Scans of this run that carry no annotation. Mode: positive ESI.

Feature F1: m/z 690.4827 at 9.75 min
over 40%: 690.4814
up to 10%: 226.9543,216.9260,158.9650,687.5474,688.4947,687.4998,687.4388,688.5382,688.4491,688.1271,157.1247,319.2327,687.9972,669.4551,352.8999,687.1583,218.9246,688.6202

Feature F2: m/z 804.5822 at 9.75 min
over 40%: 447.2990,802.8996,505.3405,389.2571,117.0931,563.3830,621.4263,679.4666,175.1367,233.1790
10 to 40%: 737.5084,226.9550,157.1058,795.5505,186.1270,331.2128,157.1236,622.4270,313.2029,564.3855,99.0823,738.5151,680.4702,448.2992,561.3700,771.5251,772.0291,506.3486

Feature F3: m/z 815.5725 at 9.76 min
over 40%: 815.5722
up to 10%: 447.2980,505.3411,563.3823,389.2559,679.4688,621.4240,117.0926,175.1346,737.5092,186.1264,795.5547

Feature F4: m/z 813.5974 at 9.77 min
over 40%: 447.2999,505.3430,621.4254,679.4680,563.3823,389.2565,117.0928,737.5096,186.1274,175.1345
10 to 40%: 795.5556,157.1049,233.1789,622.4288,157.1262,331.2133,680.4713,506.3449,738.5135,313.2047,99.0815,215.1490,448.3020,564.3846,115.0769,796.5545,244.1711,371.2474

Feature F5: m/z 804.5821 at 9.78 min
over 40%: 447.2990,117.0931,389.2573,563.3853,621.4281,505.3418,802.8994,175.1354,679.4673,737.5100,157.1060,795.5510
10 to 40%: 801.0510,233.1777,226.9538,186.1274,680.4747,331.2133,99.0824,157.1218,506.3446,622.4266,564.3909,313.2041,738.5173,448.3054,115.0761,503.3257

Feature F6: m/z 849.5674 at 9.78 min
over 40%: 815.5717,816.0746,816.5754
10 to 40%: 817.0754
up to 10%: 817.5787

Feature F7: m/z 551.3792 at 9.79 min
over 40%: 551.3791
up to 10%: 447.2982,505.3430,389.2536,331.2133,117.0919

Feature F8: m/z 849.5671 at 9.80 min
over 40%: 815.5725,816.0737,816.5754
10 to 40%: 817.0764
up to 10%: 817.5788

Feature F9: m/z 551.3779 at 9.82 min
over 40%: 551.3783
up to 10%: 447.2976,505.3405,389.2556

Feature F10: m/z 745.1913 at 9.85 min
over 40%: 745.1901
10 to 40%: 725.5092,725.8450
up to 10%: 741.5912,226.9555,726.1736,742.6014,726.5104,467.3153,265.9659,438.2937,742.5035,743.5876,737.5132,525.3556,741.5017,679.4747,743.5432,175.1358,158.9641,496.8356,380.7527,505.3388,726.8425,129.9891,554.3830,525.8633,409.2773

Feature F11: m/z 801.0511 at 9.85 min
over 40%: 801.0487
up to 10%: 447.2988,389.2569,505.3419,563.3849,621.4263,117.0924,226.9546,679.4697,175.1367,331.2115,737.5107,795.5546,157.1246,313.2032,799.5390,622.4355,680.4745,99.0822,186.1264,738.5143,115.0777,233.1752,87.0451,745.1842,561.3684,778.0607,448.2993

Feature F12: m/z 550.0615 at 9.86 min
over 40%: 505.3387,389.2570,447.3041,158.9670
10 to 40%: 184.8887,547.3746,226.9556,447.2708,387.2447,107.9698,90.9810

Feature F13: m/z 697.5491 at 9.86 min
over 40%: 697.5519,695.5346
10 to 40%: 226.9564,321.2412,158.9680
up to 10%: 323.2580,322.2503,218.9221,694.5472,695.8159

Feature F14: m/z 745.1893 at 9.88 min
over 40%: 745.1896
up to 10%: 725.8450,725.5077,726.1781,226.9541,741.5966,742.5963,409.2763,438.2972,742.5101,409.7757,265.9653,525.3566,467.3139,679.4724,467.8152,496.8368,505.3376,99.0810,743.5432,496.3354,90.9777,129.9901,726.5034,612.9223,583.4059,741.5095,447.3003

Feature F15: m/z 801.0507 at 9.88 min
over 40%: 801.0504
up to 10%: 226.9537,389.2567,117.0927,799.5464,679.4709,447.2978,505.3419,737.5107,621.4257,563.3868,795.5516,777.5502,175.1363,744.8577,233.1782,157.1063,448.3077,745.1943,115.0768,157.1226,417.2529,87.0444,331.2111,506.3484,778.5406,778.0442,680.4722

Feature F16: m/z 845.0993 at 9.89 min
over 40%: 845.0946
10 to 40%: 815.5732,816.0751,816.5778
up to 10%: 841.9276,841.5909,842.2652,817.0771,842.6004,843.5895,226.9554,843.2661,815.0678,815.4672

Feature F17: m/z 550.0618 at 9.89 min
over 40%: 158.9669,389.2544,547.3870,90.9787,548.5264,447.2927

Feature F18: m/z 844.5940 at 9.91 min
over 40%: 844.5942
up to 10%: 815.5692,841.9294,816.0745,841.5961,842.2670,842.5958,226.9561,447.2960,621.4281,505.3432,563.3879,186.1282,117.0925,737.5107,389.2550,233.1789,679.4700,842.9207,795.5490,265.9655,175.1359,816.5806

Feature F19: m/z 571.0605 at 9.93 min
over 40%: 571.0612
up to 10%: 226.9547,158.9659,389.2607,505.3422,184.8901,563.3832,569.2948,447.3007,227.9571,90.9783,129.9889,371.2437,568.3785,175.1364,438.2904

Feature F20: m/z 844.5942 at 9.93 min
over 40%: 844.5941
up to 10%: 447.3001,621.4287,815.5746,841.9285,186.1272,563.3820,175.1363,679.4725,505.3433,842.2656,816.0722,841.5968,795.5512,117.0922,226.9539,737.5088,842.6060,389.2556,233.1787

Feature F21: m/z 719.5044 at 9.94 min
over 40%: 719.5030
up to 10%: 226.9536,158.9646,409.2752,717.4855,438.2950,717.8184,467.3191,380.2506,216.9255,716.4626,716.8099,157.1224,717.1323,117.0950,525.3538,243.9458,438.7981,252.8824,487.3323,447.3029,389.2524,496.3572,683.4156,157.1091,467.8123,505.3224

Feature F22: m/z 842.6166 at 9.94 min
over 40%: 447.2978,621.4263,505.3402,117.0918,563.3817,175.1366,226.9556,679.4706,737.5126,389.2583,795.5543,233.1804,186.1277
10 to 40%: 157.1237,215.1485,839.5808,738.5156,157.1070,680.4745,362.9323,622.4252,331.2168,564.3871,158.9663,313.2001,796.5481,265.9659,115.0761

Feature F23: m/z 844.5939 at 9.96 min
over 40%: 844.5935
up to 10%: 505.3409,447.2976,621.4253,563.3828,389.2563,679.4690,737.5109,117.0924,157.1057,175.1360,186.1257,795.5506

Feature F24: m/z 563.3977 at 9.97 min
over 40%: 226.9550,158.9660,447.3003,561.4171
10 to 40%: 389.2552,438.2990,313.2037,380.2540,409.2767,505.3424,371.2485,264.2710,90.9777,467.3099,117.0927,496.3372,409.7782,331.2130,429.2906,282.2846,390.2600,175.1352,467.8186,351.7299,503.3228,186.1273,310.3165,525.8647

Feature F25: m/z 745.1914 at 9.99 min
over 40%: 745.1899
up to 10%: 438.2960,496.3397,467.3155,725.5114,409.2727,679.4727,525.3542,737.5173,117.0930,741.8347,226.9556,389.2507,621.4259,447.2995,725.8466,726.1747,262.2549,158.9672,265.9643,554.3859,438.7953,741.5957,743.5026,380.2532,467.8205,157.1081,505.3400

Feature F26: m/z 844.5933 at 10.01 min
over 40%: 844.5936
up to 10%: 505.3415,563.3839,737.5114,621.4260,447.2985,679.4681,389.2560,117.0923,795.5524,186.1273

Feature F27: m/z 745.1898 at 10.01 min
over 40%: 745.1899
up to 10%: 467.3109,438.2973,262.2576,409.2736,467.8170,525.3586,447.3011,505.3409,496.3439,496.8374,725.8422,438.7932,737.5103,725.5157,226.9542,621.4298,679.4706,409.7761,563.3885,554.3807,117.0924,741.8380,380.2558,186.1270,742.5124,265.9673,743.5291

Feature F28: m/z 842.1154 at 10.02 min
over 40%: 447.2982,563.3839,505.3402,621.4268,679.4691,117.0925,737.5135,389.2568,175.1352,795.5536,186.1274,157.1057,157.1238
10 to 40%: 226.9547,622.4290,564.3875,680.4745,738.5132,99.0826,233.1777,244.1686,215.1479,448.3015,796.5552,331.2133,506.3425,313.2050,273.1931

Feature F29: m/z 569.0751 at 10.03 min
over 40%: 226.9544,158.9667
10 to 40%: 447.3011,505.3420,389.2564,563.3875,90.9786,438.2921,409.2748,566.8943,313.2054,371.2436,331.2118
up to 10%: 448.2990,380.2553,409.7765,157.1073

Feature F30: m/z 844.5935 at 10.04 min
over 40%: 844.5938
up to 10%: 621.4265,563.3832,505.3415,447.2986,679.4672,389.2556,737.5120,795.5541,117.0924

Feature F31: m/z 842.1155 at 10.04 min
over 40%: 505.3404,621.4244,563.3830,679.4697,117.0926,447.3011,795.5508,175.1357,737.5113,389.2565,186.1267
10 to 40%: 226.9538,157.1072,680.4732,738.5194,622.4291,506.3412,157.1233,796.5558,331.2127,564.3870,215.1485,233.1780,244.1698,273.1895,313.2044,842.1064,291.2181

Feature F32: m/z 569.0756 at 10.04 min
over 40%: 226.9549,158.9664
10 to 40%: 447.2997,505.3392,389.2561,563.3832,331.2141,90.9782,438.2918,117.0926,313.2008
up to 10%: 429.2885,380.2528,496.3385,566.3981

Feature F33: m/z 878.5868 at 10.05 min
over 40%: 844.5938,845.0953,845.5974
10 to 40%: 846.0980
up to 10%: 846.5996

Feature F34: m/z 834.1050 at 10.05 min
over 40%: 830.5726,830.0707,831.0740
10 to 40%: 505.3394,447.3003,563.3831,389.2566,117.0924,175.1355,679.4692,621.4263,737.5132,226.9534,831.5794,186.1265,115.0771,233.1783,157.1069,99.0816,795.5560,313.2000,622.4294,331.2136,448.3008
up to 10%: 564.3851,506.3443,796.5554,503.3248

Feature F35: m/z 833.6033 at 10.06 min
over 40%: 830.0712,830.5715
10 to 40%: 829.5706,831.0739,447.2997,117.0927,505.3420,389.2567,679.4670,621.4268,737.5128
up to 10%: 175.1346,563.3827,226.9557,157.1230,157.1071,831.5726,186.1262,115.0768,795.5554,233.1794,622.4284,448.3001

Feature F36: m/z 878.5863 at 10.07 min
over 40%: 844.5929,845.0958,845.5967
10 to 40%: 846.0995
up to 10%: 846.6010

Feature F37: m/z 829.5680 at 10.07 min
over 40%: 829.5693
up to 10%: 447.2997,226.9541,563.3844,505.3413,117.0928,175.1343,621.4262,389.2549,795.5548,737.5162,679.4696,99.0822,157.1083,186.1269,564.3857,216.9274,331.2130,313.2029,87.0457,680.4720,448.3032,506.3434,622.4376,233.1769,619.4044,115.0776,827.5923

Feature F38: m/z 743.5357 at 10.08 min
over 40%: 467.3153,409.2724,438.2923,380.2492,389.2546,226.9542,265.9662,496.3397,737.5126,447.2967,621.4308,525.3596,740.4911,505.3421,117.0913,743.5323
10 to 40%: 563.3845,679.4795,157.1232,554.3815,496.8381,583.3930,438.7955,583.9067,740.1620

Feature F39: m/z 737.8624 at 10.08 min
over 40%: 226.9546,467.3177,438.2945,447.2993,380.2524,525.3576
10 to 40%: 496.3359,158.9668,389.2570,554.3817,409.2724,612.4176,351.2332,467.8142,409.7751,505.3402,438.7974,175.1345,371.2443,679.4680,525.8574,735.1667,454.2977,265.9671,496.8398,735.5095,554.8827,583.3947

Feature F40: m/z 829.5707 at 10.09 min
over 40%: 829.5690
up to 10%: 226.9534,447.2992,563.3849,117.0925,505.3406,621.4255,679.4720,389.2578,737.5057,157.1239,795.5528,175.1353,233.1792,216.9244,99.0816,564.3859,313.2023,157.1063,622.4266,803.5562,803.2285,186.1264,827.5793,806.5660,90.9789,87.0461,680.4814

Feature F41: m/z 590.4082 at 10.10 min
over 40%: 590.4069
10 to 40%: 570.7269,571.0617,587.5573,588.5753
up to 10%: 571.4019,588.4089,142.9396,252.8829,320.8687,158.9676,571.7253,216.9253,184.8926,281.2992,282.2821,566.3486,505.3418,90.9805,226.9526,236.2366,250.8822,264.2727,308.3068,133.0863,457.3363,572.0773

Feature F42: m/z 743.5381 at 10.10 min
over 40%: 467.3159,525.3625,496.3395,409.2708,447.2981,438.2951,226.9534,737.5103,380.2522,679.4680,467.8182,621.4282,389.2568,313.2045,265.9667,505.3429,554.3770,612.4232,117.0935,331.2134,496.8369,409.7767,438.7996,583.4052,554.8817
10 to 40%: 563.3849,740.1680,525.8519

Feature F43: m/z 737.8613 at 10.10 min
over 40%: 226.9543,438.2949,467.3145,496.3359,554.3786,409.2754
10 to 40%: 447.3000,380.2551,525.3588,389.2574,351.2301,496.8391,454.2979,505.3422,186.1275,117.0919,735.4988,157.1250,158.9663,621.4190,175.1353,467.8146,679.4688,612.4183,438.7999,455.3005,313.2025,583.4007

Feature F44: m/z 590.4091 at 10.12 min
over 40%: 590.4086
up to 10%: 587.5562,571.0621,588.5928,588.5682,216.9249,588.4144,570.7273,226.9533,252.8808,563.3838,320.8643,389.2529,236.2383,90.9775,142.9399,505.3403,447.3038,117.0936,457.3274,158.9688,308.2961,587.3992,571.3958

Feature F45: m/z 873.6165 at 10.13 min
over 40%: 873.6148
10 to 40%: 844.5964
up to 10%: 845.0950,226.9538,845.5974,563.3838,362.9257,117.0923,621.4284,447.2967,430.9209,389.2520,265.9698,679.4758,505.3430,215.1483,871.5721,175.1344,795.5479,737.5074,846.1214,233.1795,157.1078,273.1916,796.5632,186.1273,619.4023

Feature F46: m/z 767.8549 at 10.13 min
over 40%: 744.8563,745.1898,745.5253,745.8575
10 to 40%: 226.9536,746.1957
up to 10%: 362.9307,746.5280,158.9674

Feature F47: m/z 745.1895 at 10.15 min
over 40%: 745.1902
up to 10%: 438.2941,409.2704,467.3162,496.3365,447.3023,525.3612,380.2534,737.5111,496.8395,679.4670,467.8210,226.9543,554.3762,525.8583,438.7977,117.0930,351.2336,389.2570,409.7784,621.4270,563.3882,505.3411,265.9682,380.7538,583.4071,554.8842,313.2020

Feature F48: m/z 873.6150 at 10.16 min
over 40%: 873.6138
up to 10%: 844.5956,505.3405,226.9549,563.3826,621.4250,679.4689,845.0959,737.5148,447.2976,175.1342,795.5501,389.2569,157.1067,157.1230,331.2159,117.0919,430.9179

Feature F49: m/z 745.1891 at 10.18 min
over 40%: 745.1891
up to 10%: 467.3150,409.2731,438.2936,496.3358,525.3564,447.3000,505.3426,621.4214,554.3810,679.4691,389.2541,496.8384,409.7747,737.5110,467.8173,554.8773,563.3865,438.7963,380.2538,525.8552,226.9546,699.4995,738.5204,117.0931,175.1355,380.7525,583.3992

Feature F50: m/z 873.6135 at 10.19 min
over 40%: 873.6149
up to 10%: 679.4702,621.4267,505.3413,186.1278,447.2996,563.3798,737.5123,389.2557,117.0930,795.5460,226.9528,853.5959,175.1362,157.1236

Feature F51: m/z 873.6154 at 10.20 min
over 40%: 873.6142
up to 10%: 679.4648,621.4249,505.3417,447.2972,563.3819,737.5099,389.2570,157.1062,226.9550,117.0923,795.5525,186.1272

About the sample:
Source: Homo sapiens
Acquired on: impact
Sample: material: Stool; method: C18 RP-UHPLC, positive mode, Bruker Maxis Impact
Title: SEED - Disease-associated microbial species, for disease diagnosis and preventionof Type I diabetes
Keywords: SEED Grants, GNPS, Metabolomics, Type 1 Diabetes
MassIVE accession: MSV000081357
